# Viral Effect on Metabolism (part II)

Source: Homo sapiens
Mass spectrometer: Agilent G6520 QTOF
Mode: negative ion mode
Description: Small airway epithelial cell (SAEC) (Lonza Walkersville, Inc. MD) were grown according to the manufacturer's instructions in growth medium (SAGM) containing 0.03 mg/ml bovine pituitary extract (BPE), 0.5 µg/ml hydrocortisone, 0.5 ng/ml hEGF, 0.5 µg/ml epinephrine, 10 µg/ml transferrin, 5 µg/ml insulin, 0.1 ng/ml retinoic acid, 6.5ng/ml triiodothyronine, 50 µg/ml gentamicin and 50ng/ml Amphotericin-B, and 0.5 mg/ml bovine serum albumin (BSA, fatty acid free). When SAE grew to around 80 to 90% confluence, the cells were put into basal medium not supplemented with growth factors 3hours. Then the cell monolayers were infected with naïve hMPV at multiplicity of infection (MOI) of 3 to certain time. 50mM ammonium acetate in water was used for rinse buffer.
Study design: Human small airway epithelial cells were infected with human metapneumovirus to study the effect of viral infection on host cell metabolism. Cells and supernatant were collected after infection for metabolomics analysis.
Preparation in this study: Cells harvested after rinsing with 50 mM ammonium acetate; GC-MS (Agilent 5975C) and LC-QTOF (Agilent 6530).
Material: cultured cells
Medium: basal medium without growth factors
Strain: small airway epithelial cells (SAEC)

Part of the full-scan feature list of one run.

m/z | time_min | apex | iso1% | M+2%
285.101 | 2.82 | 3.8e4 | - | -
530.290 | 2.84 | 7.2e3 | 32 | -
248.974 | 2.86 | 2.0e4 | - | -
506.288 | 2.86 | 1.8e4 | 31 | 9
130.993 | 2.91 | 5.9e3 | - | -
795.516 | 2.94 | 1.7e4 | 49 | -
799.547 | 2.96 | 3.7e4 | 50 | -
797.532 | 2.96 | 3.5e4 | 46 | -
773.533 | 2.97 | 1.5e5 | 43 | 18
771.517 | 2.97 | 7.2e4 | 46 | -
769.501 | 2.99 | 1.9e4 | 44 | -
745.501 | 3.01 | 7.2e4 | 46 | -
743.487 | 3.01 | 1.9e4 | 50 | -
464.313 | 3.01 | 1.2e4 | 32 | -
225.078 | 3.01 | 7.4e3 | - | -
380.976 | 3.01 | 6.0e3 | - | -
719.485 | 3.04 | 1.9e4 | 40 | -
480.307 | 3.04 | 1.1e4 | - | -
721.498 | 3.04 | 6.2e3 | - | -
717.472 | 3.06 | 1.1e4 | 39 | -
462.297 | 3.06 | 1.0e4 | 35 | -
473.280 | 3.06 | 6.0e3 | - | -
421.226 | 3.07 | 1.1e5 | 23 | 9
478.291 | 3.07 | 1.8e4 | 27 | -
247.054 | 3.07 | 8.0e3 | - | -
469.282 | 3.07 | 6.1e3 | 32 | 16
436.283 | 3.09 | 2.2e4 | 28 | -
425.257 | 3.09 | 9.4e3 | 26 | -
330.981 | 3.09 | 8.6e3 | - | -
763.342 | 3.09 | 7.4e3 | 44 | 17
394.976 | 3.09 | 7.1e3 | - | -
381.232 | 3.11 | 1.5e4 | 23 | 11
321.210 | 3.12 | 2.6e4 | 21 | -
747.516 | 3.14 | 5.4e4 | 47 | 14
337.207 | 3.14 | 1.7e4 | 22 | -
271.085 | 3.14 | 7.7e3 | - | -
307.189 | 3.16 | 5.8e3 | - | -
280.984 | 3.17 | 1.1e4 | - | -
397.226 | 3.17 | 9.3e3 | 22 | -
344.981 | 3.19 | 6.0e3 | - | -
353.200 | 3.21 | 1.6e4 | 20 | -
293.180 | 3.22 | 1.5e5 | 16 | 7
465.304 | 3.22 | 4.6e4 | 31 | 11
309.174 | 3.24 | 2.1e4 | - | -
428.234 | 3.24 | 8.9e3 | 24 | 14
299.134 | 3.26 | 9.5e3 | - | -
230.987 | 3.29 | 1.2e4 | - | -
401.197 | 3.31 | 7.0e3 | - | -
342.113 | 3.32 | 3.6e4 | - | -
400.202 | 3.32 | 2.0e4 | - | -
249.049 | 3.32 | 7.2e3 | - | -
180.991 | 3.32 | 7.1e3 | - | -
134.048 | 3.34 | 2.5e5 | - | -
339.200 | 3.34 | 1.8e4 | 23 | -
265.149 | 3.36 | 4.2e5 | - | -
130.088 | 3.36 | 1.9e5 | 8 | -
472.198 | 3.37 | 9.8e3 | - | -
310.146 | 3.41 | 1.7e4 | - | -
343.156 | 3.41 | 9.7e3 | - | -
325.185 | 3.42 | 7.3e4 | 21 | 8
367.357 | 3.42 | 1.1e4 | 28 | -
368.111 | 3.42 | 6.0e3 | - | -
135.050 | 3.44 | 1.7e4 | - | -
113.025 | 3.44 | 1.2e4 | - | -
269.148 | 3.44 | 7.2e3 | - | -
215.034 | 3.47 | 2.7e4 | 9 | 34
311.169 | 3.49 | 7.3e4 | 21 | 7
367.105 | 3.49 | 3.5e4 | - | -
365.342 | 3.49 | 1.0e4 | 27 | -
366.110 | 3.49 | 9.2e3 | - | -
529.158 | 3.49 | 8.0e3 | 31 | -
198.075 | 3.51 | 1.2e4 | - | -
179.057 | 3.52 | 9.2e4 | 8 | -
399.111 | 3.52 | 1.3e4 | - | -
161.046 | 3.52 | 9.4e3 | - | -
210.075 | 3.52 | 6.3e3 | - | -
296.135 | 3.54 | 1.4e5 | - | -
89.025 | 3.54 | 2.4e4 | 4 | -
256.136 | 3.56 | 7.0e3 | - | -
275.168 | 3.56 | 5.9e3 | - | -
297.148 | 3.57 | 4.6e4 | 20 | -
249.053 | 3.57 | 8.2e3 | - | -
915.593 | 3.64 | 6.7e3 | 53 | -
311.294 | 3.66 | 7.9e3 | 21 | -
913.579 | 3.66 | 6.5e3 | 56 | -
887.565 | 3.71 | 2.5e5 | 49 | -
885.549 | 3.74 | 8.8e4 | 52 | -
883.532 | 3.74 | 1.4e4 | 53 | -
891.585 | 3.74 | 1.1e4 | 29 | -
873.578 | 3.74 | 8.0e3 | 57 | 36
309.280 | 3.76 | 6.2e3 | 33 | -
847.564 | 3.79 | 8.5e3 | - | -
863.562 | 3.81 | 7.4e4 | 42 | 12
845.552 | 3.81 | 1.0e4 | 53 | -
858.521 | 3.81 | 8.9e3 | - | -
305.249 | 3.81 | 6.7e3 | 29 | -
307.264 | 3.81 | 6.1e3 | 25 | -
861.548 | 3.82 | 1.6e5 | 46 | -
859.533 | 3.82 | 8.8e4 | 50 | -
379.251 | 3.82 | 8.5e3 | 26 | -
283.265 | 3.84 | 8.1e5 | 18 | 2
509.348 | 3.86 | 9.7e3 | 35 | -
857.517 | 3.87 | 1.6e4 | - | -
835.533 | 3.91 | 1.3e5 | 44 | 14
343.158 | 3.91 | 1.3e4 | - | -
821.550 | 3.91 | 8.9e3 | 50 | 20
833.518 | 3.92 | 1.1e5 | 47 | -
281.249 | 3.92 | 9.9e4 | 20 | -
831.501 | 3.92 | 1.4e4 | 51 | -
819.537 | 3.92 | 6.5e3 | 48 | -
343.114 | 3.94 | 1.3e4 | - | -
269.245 | 3.94 | 1.2e4 | 20 | -
279.233 | 3.94 | 1.2e4 | 22 | -
295.180 | 3.94 | 7.0e3 | - | -
793.521 | 3.96 | 7.5e3 | 40 | -
807.502 | 3.97 | 5.8e4 | 44 | 20
117.076 | 3.99 | 1.4e5 | - | -
805.486 | 3.99 | 1.4e4 | 48 | -
271.227 | 3.99 | 6.7e3 | - | -
255.234 | 4.02 | 6.0e5 | 17 | 2
297.244 | 4.02 | 2.0e4 | 23 | -
249.053 | 4.02 | 8.0e3 | - | -
481.318 | 4.04 | 9.2e3 | 34 | -
314.105 | 4.04 | 8.0e3 | - | -
351.221 | 4.04 | 7.7e3 | 28 | -
116.072 | 4.06 | 2.3e6 | - | -
271.102 | 4.06 | 1.3e4 | - | -
329.146 | 4.07 | 1.2e4 | - | -
118.077 | 4.09 | 1.6e4 | - | -
509.289 | 4.09 | 1.5e4 | - | -
156.065 | 4.09 | 1.4e4 | - | -
358.242 | 4.09 | 8.4e3 | 31 | -
253.218 | 4.11 | 3.1e4 | 19 | -
377.085 | 4.12 | 1.3e5 | 14 | 38
328.143 | 4.12 | 5.6e4 | - | -
342.146 | 4.14 | 7.1e4 | - | -
458.187 | 4.16 | 1.9e5 | 19 | -
343.156 | 4.16 | 1.5e4 | - | -
211.065 | 4.16 | 6.3e3 | - | -
241.218 | 4.17 | 1.4e4 | 21 | -
597.248 | 4.19 | 8.9e3 | 33 | -
234.043 | 4.19 | 8.0e3 | - | -
480.169 | 4.21 | 2.9e4 | 23 | 6
193.054 | 4.21 | 2.1e4 | - | -
175.044 | 4.22 | 2.5e5 | 12 | -
404.104 | 4.22 | 4.5e4 | 16 | -
607.263 | 4.24 | 4.0e4 | 30 | -
635.295 | 4.24 | 1.2e4 | - | -
295.180 | 4.24 | 6.6e3 | - | -
227.202 | 4.26 | 3.2e4 | 17 | -
822.286 | 4.26 | 7.9e3 | - | -
456.173 | 4.29 | 5.8e3 | - | -
341.109 | 4.32 | 5.6e5 | 14 | 3
683.224 | 4.32 | 7.4e4 | 28 | 9
299.260 | 4.32 | 5.6e4 | 22 | -
705.206 | 4.32 | 2.2e4 | 30 | 9
177.043 | 4.36 | 1.2e4 | 10 | -
563.145 | 4.36 | 6.1e3 | 32 | 18
363.091 | 4.37 | 4.3e4 | 16 | -
399.071 | 4.37 | 6.2e3 | - | -
235.044 | 4.39 | 1.8e4 | - | -
401.129 | 4.41 | 3.9e4 | 18 | -
221.028 | 4.41 | 2.5e4 | - | -
114.057 | 4.42 | 3.4e4 | - | -
164.072 | 4.62 | 3.2e4 | 13 | -
148.044 | 4.66 | 1.8e4 | - | -
203.083 | 4.86 | 9.0e4 | 14 | -
225.073 | 4.91 | 1.4e4 | - | -
286.103 | 4.91 | 6.3e3 | - | -
253.121 | 5.06 | 7.4e3 | - | -
1151.705 | 5.07 | 9.2e3 | 64 | 46
157.124 | 5.16 | 1.7e4 | - | -
285.046 | 5.16 | 1.1e4 | - | -
138.020 | 5.24 | 6.8e3 | - | -
271.085 | 5.26 | 7.9e3 | - | -
599.321 | 5.37 | 9.4e3 | - | -
249.039 | 5.39 | 6.7e3 | - | -
249.044 | 5.42 | 7.0e3 | - | -
253.021 | 5.42 | 5.9e3 | - | -
129.057 | 5.47 | 1.5e4 | 9 | -
249.042 | 5.56 | 7.1e3 | - | -
180.993 | 5.61 | 6.5e3 | - | -
135.032 | 5.62 | 7.4e3 | - | -
280.983 | 5.62 | 7.4e3 | - | -
247.055 | 5.89 | 1.8e4 | - | -
255.028 | 5.89 | 6.9e3 | 16 | -
233.046 | 5.91 | 2.0e4 | - | -
248.972 | 5.91 | 1.4e4 | - | -
230.987 | 5.91 | 8.6e3 | - | -
269.045 | 6.04 | 6.0e3 | - | -
840.574 | 6.04 | 5.9e3 | 53 | -
188.940 | 6.06 | 7.1e3 | - | -
180.067 | 6.11 | 1.2e4 | - | -
267.076 | 6.14 | 8.1e3 | - | -
812.542 | 6.21 | 1.6e4 | 50 | -
814.557 | 6.21 | 1.1e4 | - | -
343.094 | 6.34 | 1.5e4 | - | -
810.526 | 6.39 | 9.9e3 | - | -
147.066 | 6.41 | 6.9e3 | - | -
329.086 | 6.46 | 7.8e3 | - | -
109.041 | 6.47 | 6.4e3 | - | -
145.062 | 6.49 | 7.3e5 | 6 | -
788.543 | 6.49 | 6.1e4 | 47 | 13
481.162 | 6.49 | 3.0e4 | 21 | -
375.120 | 6.49 | 6.0e3 | - | -
357.127 | 6.51 | 2.2e4 | - | -
128.038 | 6.51 | 2.2e4 | - | -
313.113 | 6.52 | 1.7e5 | 14 | 2
127.051 | 6.52 | 6.5e4 | - | -
786.528 | 6.52 | 4.0e4 | - | -
503.144 | 6.52 | 1.7e4 | 22 | 7
649.214 | 6.52 | 9.4e3 | 36 | -
335.094 | 6.54 | 3.8e4 | 14 | -
371.071 | 6.56 | 6.6e3 | - | -
671.196 | 6.56 | 6.5e3 | 33 | -
787.531 | 6.57 | 1.9e4 | - | -
784.510 | 6.57 | 5.9e3 | - | -
760.512 | 6.77 | 4.7e4 | 44 | 13
782.493 | 6.79 | 7.0e3 | 46 | -
263.035 | 6.82 | 6.7e3 | - | -
758.496 | 6.86 | 1.6e4 | 48 | -
164.036 | 6.96 | 7.4e3 | - | -
168.047 | 6.99 | 7.1e3 | - | -
732.480 | 7.06 | 9.5e3 | 52 | 22
273.008 | 7.42 | 1.9e4 | - | -
118.051 | 7.47 | 1.3e4 | - | -
286.102 | 7.56 | 1.1e4 | - | -
263.033 | 7.61 | 6.9e3 | - | -
167.044 | 7.64 | 1.0e5 | - | -
155.065 | 7.64 | 6.9e3 | - | -
322.113 | 7.66 | 1.9e4 | - | -
249.048 | 7.67 | 2.1e4 | - | -
525.126 | 7.67 | 1.2e4 | 23 | -
313.000 | 7.67 | 8.3e3 | - | -
547.115 | 7.69 | 8.1e3 | - | -
344.095 | 7.69 | 8.0e3 | - | -
395.114 | 7.69 | 6.2e3 | - | -
397.071 | 7.71 | 1.2e4 | - | -
154.062 | 7.74 | 7.7e4 | - | -
227.065 | 7.74 | 5.1e4 | 10 | -
357.076 | 7.74 | 2.9e4 | - | -
341.155 | 7.74 | 7.1e3 | 21 | -
463.040 | 7.79 | 1.0e4 | 19 | -
272.086 | 7.79 | 1.0e4 | - | -
503.032 | 7.79 | 6.2e3 | - | -
309.072 | 7.82 | 1.3e4 | - | -
378.972 | 7.86 | 6.7e3 | - | -
257.065 | 7.91 | 1.3e4 | - | -
331.048 | 7.91 | 7.6e3 | - | -
289.069 | 7.97 | 8.5e3 | - | -
89.025 | 7.97 | 6.4e3 | - | -
253.073 | 8.02 | 6.3e3 | - | -
188.940 | 8.04 | 7.5e3 | - | -
203.021 | 8.06 | 1.9e4 | - | -
330.980 | 8.06 | 8.0e3 | - | -
225.003 | 8.06 | 7.0e3 | - | -
246.981 | 8.07 | 7.7e3 | - | -
176.984 | 8.09 | 1.3e4 | 10 | -
171.027 | 8.09 | 7.7e3 | - | -
205.019 | 8.09 | 6.3e3 | - | -
131.081 | 8.09 | 6.0e3 | - | -
173.105 | 8.16 | 1.9e4 | - | -
405.141 | 8.21 | 7.1e3 | 17 | -
212.021 | 8.24 | 5.8e3 | - | -
365.038 | 8.26 | 6.0e3 | - | -
299.056 | 8.39 | 8.6e3 | - | -
357.018 | 8.44 | 7.1e3 | - | -
414.142 | 8.51 | 1.1e4 | 22 | -
349.105 | 8.57 | 8.2e3 | 19 | -
577.110 | 8.61 | 8.4e3 | - | -
392.159 | 8.61 | 8.3e3 | 23 | -
319.028 | 8.77 | 8.5e3 | - | -
131.045 | 8.86 | 6.4e3 | - | -
317.032 | 8.92 | 2.1e4 | - | -
376.987 | 9.04 | 5.8e3 | - | -
377.050 | 9.07 | 6.8e3 | - | -
374.989 | 9.09 | 8.5e3 | - | -
116.971 | 9.31 | 7.1e3 | - | -
788.961 | 9.39 | 6.3e3 | - | -
261.061 | 9.42 | 1.1e4 | - | -
931.128 | 9.49 | 8.5e3 | - | -
673.043 | 9.52 | 1.8e4 | 23 | -
470.921 | 9.52 | 1.4e4 | - | -
162.839 | 9.52 | 9.8e3 | - | -
412.963 | 9.54 | 2.0e4 | - | -
414.963 | 9.54 | 7.8e3 | - | -
247.041 | 9.56 | 2.6e4 | - | -
731.002 | 9.56 | 1.2e4 | 26 | 54
353.008 | 9.57 | 4.3e4 | - | -
472.919 | 9.57 | 7.2e3 | - | -
991.084 | 9.59 | 6.8e3 | - | -
195.810 | 9.61 | 7.2e3 | - | -
468.924 | 9.62 | 1.0e4 | - | -
729.005 | 9.62 | 7.5e3 | - | -
355.005 | 9.64 | 3.1e4 | - | -
671.046 | 9.66 | 1.7e4 | - | -
933.125 | 9.66 | 9.5e3 | - | -
357.009 | 9.66 | 7.4e3 | - | -
197.807 | 9.69 | 8.6e3 | - | -
675.041 | 9.69 | 7.6e3 | - | -
613.088 | 9.71 | 3.6e4 | - | -
298.049 | 9.71 | 1.3e4 | - | -
160.842 | 9.71 | 1.1e4 | - | -
92.928 | 9.71 | 6.6e3 | - | -
615.085 | 9.76 | 2.8e4 | - | -
295.050 | 9.77 | 3.0e5 | - | -
297.047 | 9.77 | 1.2e5 | - | -
410.966 | 9.77 | 2.0e4 | - | -
617.083 | 9.77 | 7.0e3 | - | -
558.129 | 9.77 | 6.4e3 | - | -
187.042 | 9.84 | 4.6e4 | - | -
296.052 | 9.84 | 3.1e4 | - | -
873.169 | 9.84 | 1.7e4 | - | -
186.045 | 9.84 | 1.2e4 | - | -
614.090 | 9.84 | 8.4e3 | - | -
616.087 | 9.84 | 6.3e3 | - | -
955.972 | 9.84 | 6.1e3 | - | -
556.132 | 9.89 | 1.5e4 | - | -
875.166 | 9.94 | 1.3e4 | - | -
1133.250 | 9.97 | 7.0e3 | 48 | -
357.012 | 9.97 | 6.3e3 | - | -
557.126 | 9.99 | 3.0e4 | - | -
816.213 | 9.99 | 1.2e4 | - | -
555.129 | 10.01 | 6.7e4 | - | -
1135.248 | 10.02 | 6.8e3 | - | -
815.210 | 10.04 | 3.7e4 | - | -
817.208 | 10.06 | 1.9e4 | 32 | 17
497.171 | 10.09 | 5.5e5 | 20 | 12
1075.291 | 10.09 | 1.4e4 | 44 | 61
577.111 | 10.16 | 1.0e4 | 24 | -
995.351 | 10.17 | 1.1e4 | 46 | 33
475.189 | 10.19 | 2.0e5 | 23 | 13
757.252 | 10.19 | 9.4e4 | 30 | 20
1017.333 | 10.19 | 5.3e4 | 44 | 30
773.225 | 10.21 | 6.5e3 | 36 | 35
411.051 | 10.22 | 6.1e3 | - | -
237.091 | 10.24 | 3.1e6 | 10 | 5
319.094 | 10.24 | 1.1e5 | 13 | -
401.096 | 10.26 | 2.0e4 | 18 | 8
513.144 | 10.26 | 1.2e4 | 28 | 22
779.234 | 10.29 | 1.7e4 | 34 | 24
579.170 | 10.29 | 1.1e4 | 27 | 15
321.093 | 10.29 | 8.0e3 | - | -
519.154 | 10.31 | 4.5e4 | 23 | 13
1039.315 | 10.31 | 7.2e3 | 46 | 31
259.073 | 10.32 | 1.4e5 | 10 | 7
449.162 | 10.34 | 3.7e4 | - | -
405.178 | 10.34 | 1.4e4 | - | -
863.217 | 10.34 | 8.2e3 | 34 | 21
235.073 | 10.34 | 8.0e3 | - | -
341.076 | 10.36 | 2.4e4 | 16 | 8
541.138 | 10.36 | 1.4e4 | - | -
427.160 | 10.36 | 7.9e3 | 24 | -
625.118 | 10.37 | 1.1e4 | 23 | 16
603.136 | 10.37 | 9.6e3 | 24 | -
388.116 | 10.39 | 1.8e4 | - | -
423.078 | 10.39 | 7.2e3 | 20 | -
647.099 | 10.39 | 6.1e3 | 27 | 18
450.164 | 10.42 | 8.3e3 | - | -
299.065 | 10.44 | 2.1e4 | - | -
405.031 | 10.44 | 8.5e3 | - | -
365.037 | 10.46 | 1.8e4 | 14 | -
257.050 | 10.46 | 1.4e4 | - | -
471.002 | 10.46 | 5.8e3 | - | -
145.099 | 10.47 | 6.5e4 | - | -
227.102 | 10.49 | 1.3e4 | - | -
185.092 | 10.54 | 6.1e3 | - | -
181.004 | 10.59 | 8.4e3 | - | -
150.018 | 10.62 | 1.3e4 | - | -
128.036 | 10.64 | 1.9e5 | 6 | -
141.018 | 10.66 | 9.6e4 | - | -
340.107 | 10.69 | 1.9e4 | - | -
289.076 | 10.69 | 6.5e3 | 22 | -
246.982 | 10.74 | 9.5e3 | 13 | -
294.904 | 10.74 | 6.8e3 | - | -
188.940 | 10.79 | 1.7e4 | - | -
176.985 | 10.84 | 2.0e4 | - | -
228.933 | 10.84 | 5.8e3 | - | -
122.969 | 10.97 | 6.1e3 | - | -
59.016 | 11.09 | 3.0e4 | - | -
204.914 | 11.27 | 1.1e4 | - | -
156.991 | 11.76 | 9.1e3 | - | -
607.384 | 11.84 | 6.4e3 | - | -
177.042 | 11.92 | 1.0e4 | - | -
175.045 | 11.97 | 2.0e5 | 12 | -
459.311 | 12.01 | 9.8e3 | - | -
416.270 | 12.02 | 1.2e4 | 34 | -
461.289 | 12.22 | 6.7e3 | - | -
247.047 | 12.36 | 1.6e4 | - | -
195.052 | 12.37 | 1.2e4 | - | -
511.323 | 12.41 | 7.1e3 | - | -
249.038 | 12.42 | 7.8e3 | - | -
357.223 | 12.42 | 7.5e3 | - | -
515.295 | 12.44 | 6.1e3 | 54 | -
489.284 | 12.46 | 8.4e3 | - | -
253.021 | 12.47 | 6.4e3 | - | -
487.284 | 12.51 | 1.1e4 | - | -
581.369 | 12.51 | 1.1e4 | - | -
217.005 | 12.52 | 2.6e4 | 8 | -
514.301 | 12.61 | 6.5e3 | - | -
